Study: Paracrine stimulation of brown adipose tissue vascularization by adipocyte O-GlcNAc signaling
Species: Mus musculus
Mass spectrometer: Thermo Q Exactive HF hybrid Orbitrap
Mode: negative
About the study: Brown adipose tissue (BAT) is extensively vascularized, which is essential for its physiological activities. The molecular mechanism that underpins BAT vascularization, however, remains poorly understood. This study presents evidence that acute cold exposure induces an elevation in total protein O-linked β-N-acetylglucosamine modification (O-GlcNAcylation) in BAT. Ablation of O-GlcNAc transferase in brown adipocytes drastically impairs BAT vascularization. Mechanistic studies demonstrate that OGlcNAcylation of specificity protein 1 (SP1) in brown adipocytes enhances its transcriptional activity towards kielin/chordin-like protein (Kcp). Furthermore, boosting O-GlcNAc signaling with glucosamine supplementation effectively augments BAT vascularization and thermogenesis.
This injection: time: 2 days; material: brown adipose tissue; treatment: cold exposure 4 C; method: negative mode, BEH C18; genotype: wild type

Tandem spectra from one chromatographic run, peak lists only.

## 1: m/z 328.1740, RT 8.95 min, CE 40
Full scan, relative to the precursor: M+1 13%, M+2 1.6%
59.0137 (38), 61.9883 (999), 125.9810 (92), 143.9915 (53), 243.1969 (34), 328.1740 (191)

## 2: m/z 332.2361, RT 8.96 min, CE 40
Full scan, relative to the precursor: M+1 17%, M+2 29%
79.9573 (368), 96.0481 (189), 100.0459 (219), 105.0552 (220), 124.0074 (999), 188.1145 (227), 208.2474 (241), 256.8153 (227), 265.1482 (226), 290.0372 (249), 302.9906 (359)

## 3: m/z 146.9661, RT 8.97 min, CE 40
60.8913 (31), 61.9883 (999), 86.2684 (33), 106.5332 (34), 128.5891 (31)

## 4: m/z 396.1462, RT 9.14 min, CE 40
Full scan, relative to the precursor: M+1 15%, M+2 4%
61.9883 (116), 183.0122 (319), 311.1688 (999), 396.1466 (110)

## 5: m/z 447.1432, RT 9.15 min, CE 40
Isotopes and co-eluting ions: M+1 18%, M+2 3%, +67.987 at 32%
183.0121 (203), 302.9896 (23), 311.1687 (999), 379.1568 (67)

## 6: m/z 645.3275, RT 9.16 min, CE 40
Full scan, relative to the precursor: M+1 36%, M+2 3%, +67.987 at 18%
183.0122 (304), 311.1688 (999), 645.3289 (137)

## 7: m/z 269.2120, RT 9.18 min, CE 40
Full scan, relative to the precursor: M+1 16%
59.0138 (999), 269.2121 (593)

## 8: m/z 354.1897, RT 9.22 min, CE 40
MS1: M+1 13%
59.0137 (40), 59.0590 (20), 61.9883 (999), 71.0676 (22), 79.9575 (24), 96.9602 (209), 125.9810 (94), 143.9916 (74), 231.2937 (22), 269.2121 (39), 354.1863 (73)

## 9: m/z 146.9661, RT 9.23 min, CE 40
58.9160 (37), 61.9883 (999), 62.0203 (34), 77.9376 (38), 124.8381 (40)

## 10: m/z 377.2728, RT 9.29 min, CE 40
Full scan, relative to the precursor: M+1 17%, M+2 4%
53.9754 (417), 81.0942 (504), 168.9885 (525), 205.1636 (492), 233.8557 (558), 324.2954 (609), 325.1843 (999)

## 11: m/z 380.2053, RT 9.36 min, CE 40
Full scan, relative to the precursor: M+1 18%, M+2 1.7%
59.0139 (43), 61.9883 (999), 125.9810 (99), 143.9916 (56), 295.2280 (35), 312.1727 (33), 380.2057 (184)

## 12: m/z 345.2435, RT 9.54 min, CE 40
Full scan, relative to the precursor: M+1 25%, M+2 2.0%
59.0138 (209), 79.9574 (999), 80.9651 (29), 345.2436 (67)

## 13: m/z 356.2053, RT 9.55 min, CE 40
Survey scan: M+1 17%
61.9883 (999), 72.0766 (26), 99.0799 (30), 125.9809 (102), 143.9913 (64), 177.1420 (32), 270.9700 (30), 285.8825 (29), 356.2054 (157)

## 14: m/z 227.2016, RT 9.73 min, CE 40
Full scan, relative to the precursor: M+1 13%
56.8010 (10), 227.2018 (999)

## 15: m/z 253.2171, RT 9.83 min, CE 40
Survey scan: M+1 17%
253.1860 (7), 253.1924 (5), 253.2172 (999), 253.2420 (6), 253.2482 (7)

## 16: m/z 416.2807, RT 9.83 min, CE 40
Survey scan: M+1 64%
52.0823 (243), 84.8976 (239), 162.0228 (999), 176.0807 (297), 216.2667 (262), 242.8341 (243)

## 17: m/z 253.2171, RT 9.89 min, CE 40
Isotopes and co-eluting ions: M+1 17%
63.3050 (12), 253.2173 (999)

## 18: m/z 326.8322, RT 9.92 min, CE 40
59.0138 (326), 107.0868 (36), 121.1023 (35), 133.1024 (38), 135.1179 (39), 163.1496 (49), 177.1647 (48), 206.9000 (26), 229.1960 (258), 249.1854 (55), 283.2431 (999)

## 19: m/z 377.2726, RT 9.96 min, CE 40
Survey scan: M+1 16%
65.0301 (801), 99.9258 (999), 138.9648 (851), 203.2402 (826), 208.2460 (969), 302.9771 (987)

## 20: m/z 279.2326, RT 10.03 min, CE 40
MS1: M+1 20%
69.8089 (11), 279.2330 (999)

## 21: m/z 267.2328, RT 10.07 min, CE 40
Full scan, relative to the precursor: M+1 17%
267.1992 (7), 267.2061 (6), 267.2329 (999), 267.2664 (7)

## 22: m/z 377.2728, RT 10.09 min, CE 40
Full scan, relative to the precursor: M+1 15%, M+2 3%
51.0421 (721), 78.1054 (833), 145.1650 (924), 259.8052 (820), 296.8977 (922), 309.3307 (998), 335.9792 (999)

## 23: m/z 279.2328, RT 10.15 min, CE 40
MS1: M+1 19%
69.8088 (10), 279.2330 (999)

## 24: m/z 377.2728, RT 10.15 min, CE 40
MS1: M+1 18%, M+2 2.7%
99.9256 (939), 109.1481 (882), 128.9706 (823), 201.1883 (999), 207.9504 (901), 305.2068 (802)

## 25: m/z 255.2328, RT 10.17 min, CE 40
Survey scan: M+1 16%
63.8088 (10), 255.2329 (999)

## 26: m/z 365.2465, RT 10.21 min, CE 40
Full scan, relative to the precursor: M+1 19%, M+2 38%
54.0429 (148), 158.1549 (175), 178.8082 (201), 180.9584 (161), 183.0122 (357), 208.2480 (215), 297.1535 (999), 302.9839 (373)

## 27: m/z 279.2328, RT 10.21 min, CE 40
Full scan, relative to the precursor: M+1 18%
261.2222 (5), 279.2329 (999)

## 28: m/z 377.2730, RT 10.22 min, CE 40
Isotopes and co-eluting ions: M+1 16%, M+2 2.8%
134.1115 (999), 183.9209 (738), 184.9378 (838), 221.9606 (992), 320.9368 (749)

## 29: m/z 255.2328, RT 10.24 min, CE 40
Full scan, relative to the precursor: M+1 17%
63.8089 (11), 255.2330 (999)

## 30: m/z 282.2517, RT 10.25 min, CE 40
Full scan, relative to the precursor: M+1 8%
70.5636 (11), 282.2520 (999)

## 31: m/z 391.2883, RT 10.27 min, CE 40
51.5172 (756), 53.8430 (845), 59.0347 (718), 59.1422 (897), 86.3861 (781), 90.2683 (785), 109.2113 (985), 150.7920 (835), 162.7441 (810), 220.7312 (999), 235.7125 (817), 253.4369 (835)

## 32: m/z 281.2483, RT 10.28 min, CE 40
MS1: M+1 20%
281.2123 (7), 281.2196 (5), 281.2487 (999), 281.2777 (6), 281.2851 (7)

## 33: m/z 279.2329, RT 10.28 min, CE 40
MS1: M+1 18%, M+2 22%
69.8088 (11), 279.2330 (999)

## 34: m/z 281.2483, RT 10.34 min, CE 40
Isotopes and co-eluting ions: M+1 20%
70.3128 (10), 281.2486 (999)

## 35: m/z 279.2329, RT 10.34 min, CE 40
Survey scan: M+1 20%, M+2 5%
69.8088 (10), 279.2330 (999)

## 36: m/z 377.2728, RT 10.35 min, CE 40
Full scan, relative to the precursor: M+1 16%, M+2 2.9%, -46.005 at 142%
56.0096 (876), 72.7975 (796), 75.7959 (858), 78.5683 (844), 82.4691 (854), 86.1462 (865), 105.9626 (999), 228.4797 (970), 257.3645 (902)

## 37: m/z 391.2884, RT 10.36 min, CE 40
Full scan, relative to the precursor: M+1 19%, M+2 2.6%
125.0758 (999), 156.8611 (724), 220.0152 (777), 274.9216 (838), 361.2909 (906)

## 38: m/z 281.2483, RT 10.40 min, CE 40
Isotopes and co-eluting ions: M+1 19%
70.3128 (11), 281.2487 (999)

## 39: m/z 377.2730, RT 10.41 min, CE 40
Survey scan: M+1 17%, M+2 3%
102.8905 (769), 115.9210 (918), 159.8929 (941), 180.1167 (872), 204.2002 (849), 221.1883 (779), 300.9479 (999), 308.0842 (846), 310.8389 (765), 313.8399 (922), 341.9388 (876), 355.9709 (816)

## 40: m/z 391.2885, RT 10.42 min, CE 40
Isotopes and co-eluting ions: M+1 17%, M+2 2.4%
50.9595 (200), 61.9883 (999), 62.9273 (198), 89.8838 (183), 136.0026 (220), 144.9154 (228), 158.9500 (231), 218.0044 (243), 268.9609 (216), 302.9877 (387)

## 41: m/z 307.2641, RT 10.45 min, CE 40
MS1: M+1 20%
76.8167 (11), 307.2643 (999)

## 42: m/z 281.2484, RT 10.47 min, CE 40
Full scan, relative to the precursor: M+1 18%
70.3128 (11), 281.2487 (999)

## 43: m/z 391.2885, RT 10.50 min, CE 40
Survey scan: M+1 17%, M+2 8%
56.9448 (780), 60.9761 (723), 92.9856 (798), 155.0818 (752), 209.1588 (753), 218.0651 (781), 302.9841 (999)

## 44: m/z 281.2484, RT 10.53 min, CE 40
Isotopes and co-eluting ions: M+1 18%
70.3128 (10), 281.2487 (999)

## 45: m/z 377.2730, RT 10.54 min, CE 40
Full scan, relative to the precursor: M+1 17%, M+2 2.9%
177.7948 (674), 233.1386 (872), 235.1562 (999), 366.2347 (895)

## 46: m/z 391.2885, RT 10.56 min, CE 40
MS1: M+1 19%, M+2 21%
53.2978 (476), 60.1040 (546), 62.3810 (511), 62.9574 (525), 67.8499 (547), 79.6567 (612), 87.7304 (624), 125.3166 (699), 127.6906 (615), 151.4971 (579), 203.6331 (550), 302.9860 (999), 339.5356 (585)

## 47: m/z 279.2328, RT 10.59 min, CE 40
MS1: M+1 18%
69.8088 (11), 279.2329 (999)

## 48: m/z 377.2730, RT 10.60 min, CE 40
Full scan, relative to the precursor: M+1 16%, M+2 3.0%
53.6487 (710), 56.3997 (923), 63.3247 (999), 73.1380 (775), 126.5771 (836), 135.2670 (783), 190.7066 (857), 208.2460 (816), 245.6714 (819), 372.9393 (992)

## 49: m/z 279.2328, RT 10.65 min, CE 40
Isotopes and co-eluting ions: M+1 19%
69.8089 (10), 279.2328 (999)

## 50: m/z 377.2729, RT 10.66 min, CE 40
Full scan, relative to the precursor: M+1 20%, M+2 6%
62.0253 (750), 267.9051 (958), 293.7161 (999), 335.7515 (941)

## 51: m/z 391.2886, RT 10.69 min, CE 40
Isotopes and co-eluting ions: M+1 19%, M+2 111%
80.0233 (818), 186.9305 (798), 187.0019 (937), 266.9625 (787), 302.9858 (999)

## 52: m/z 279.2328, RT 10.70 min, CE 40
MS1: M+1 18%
69.8088 (11), 279.2329 (999)

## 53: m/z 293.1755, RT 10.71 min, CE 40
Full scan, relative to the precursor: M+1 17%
66.0193 (25), 71.0139 (36), 85.9936 (30), 96.9602 (203), 102.9568 (100), 177.0925 (60), 192.1156 (79), 205.1237 (75), 220.1469 (550), 221.1547 (999), 236.1053 (716), 270.7641 (27), 293.1779 (262)

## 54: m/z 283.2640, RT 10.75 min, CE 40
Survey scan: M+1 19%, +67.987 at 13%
70.8167 (10), 283.2642 (999)

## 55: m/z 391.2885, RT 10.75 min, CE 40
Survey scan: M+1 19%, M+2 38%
72.0762 (840), 148.1705 (840), 157.9003 (852), 165.1619 (939), 204.0817 (949), 216.8584 (915), 219.1910 (985), 304.1483 (999), 363.3197 (985)

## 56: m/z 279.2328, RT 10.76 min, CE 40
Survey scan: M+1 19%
69.8088 (11), 279.2328 (999)

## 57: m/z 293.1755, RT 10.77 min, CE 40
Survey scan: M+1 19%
71.0139 (85), 96.9601 (184), 102.9567 (63), 136.8616 (38), 177.0924 (63), 205.1237 (84), 220.1469 (559), 221.1545 (999), 224.9458 (41), 236.1054 (634), 265.0756 (42), 293.1777 (307)

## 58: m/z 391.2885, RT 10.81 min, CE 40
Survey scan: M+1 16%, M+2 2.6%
50.0853 (999), 50.5709 (894), 61.2542 (791), 72.8230 (901), 78.4630 (849), 82.9771 (887), 184.1837 (922), 221.3118 (944), 389.5169 (966)

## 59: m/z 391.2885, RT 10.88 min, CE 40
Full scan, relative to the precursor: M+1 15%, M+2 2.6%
50.8966 (430), 111.0050 (490), 164.8113 (535), 208.2471 (999), 210.1317 (505), 219.1926 (470), 233.0741 (487), 235.2182 (494), 302.9843 (990), 324.8378 (483), 365.7442 (470), 375.0322 (492)

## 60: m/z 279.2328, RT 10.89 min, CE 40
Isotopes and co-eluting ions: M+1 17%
69.8088 (10), 279.2328 (999)

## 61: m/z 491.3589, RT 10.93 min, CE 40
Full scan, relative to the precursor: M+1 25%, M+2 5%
64.9817 (755), 100.8986 (735), 188.0321 (859), 279.9145 (959), 302.9890 (999), 376.7914 (910), 464.3067 (908), 488.7687 (870)

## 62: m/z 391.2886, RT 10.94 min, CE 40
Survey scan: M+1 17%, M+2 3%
63.9427 (553), 92.9856 (610), 173.1131 (618), 188.0518 (561), 208.2498 (976), 218.8249 (724), 302.9807 (999)

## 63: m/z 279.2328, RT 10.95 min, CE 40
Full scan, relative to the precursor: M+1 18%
102.9568 (8), 279.2328 (999)

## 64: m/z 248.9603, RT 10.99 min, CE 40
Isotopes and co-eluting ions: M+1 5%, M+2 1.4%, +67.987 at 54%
91.8866 (50), 112.9856 (999), 164.0406 (53)

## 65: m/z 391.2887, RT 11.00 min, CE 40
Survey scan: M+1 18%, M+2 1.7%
71.9521 (479), 87.0946 (499), 144.1706 (571), 187.0014 (675), 208.2464 (692), 289.9828 (477), 302.9850 (999), 383.0660 (537)

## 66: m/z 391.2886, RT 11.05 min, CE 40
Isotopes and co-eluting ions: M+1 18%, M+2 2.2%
138.8601 (600), 140.9307 (630), 151.0238 (545), 254.9870 (750), 302.9824 (999)

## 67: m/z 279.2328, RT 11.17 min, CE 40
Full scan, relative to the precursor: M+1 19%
102.9568 (8), 279.2328 (999)

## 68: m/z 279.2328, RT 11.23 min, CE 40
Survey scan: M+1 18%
102.9567 (7), 279.2328 (999)

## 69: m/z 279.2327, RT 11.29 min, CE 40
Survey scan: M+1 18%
69.8089 (12), 279.2328 (999)

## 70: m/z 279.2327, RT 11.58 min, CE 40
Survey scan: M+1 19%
59.0136 (5), 279.2328 (999)

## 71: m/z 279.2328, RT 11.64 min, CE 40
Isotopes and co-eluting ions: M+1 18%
163.0284 (5), 279.2328 (999)

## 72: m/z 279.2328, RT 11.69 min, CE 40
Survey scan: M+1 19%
102.9570 (9), 279.2328 (999)

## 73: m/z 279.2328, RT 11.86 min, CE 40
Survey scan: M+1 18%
279.2328 (999)

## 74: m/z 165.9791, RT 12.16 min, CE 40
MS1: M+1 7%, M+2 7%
55.0490 (15), 57.9756 (33), 122.0329 (72), 129.9150 (17), 134.0071 (166), 135.0345 (16), 165.9792 (999)
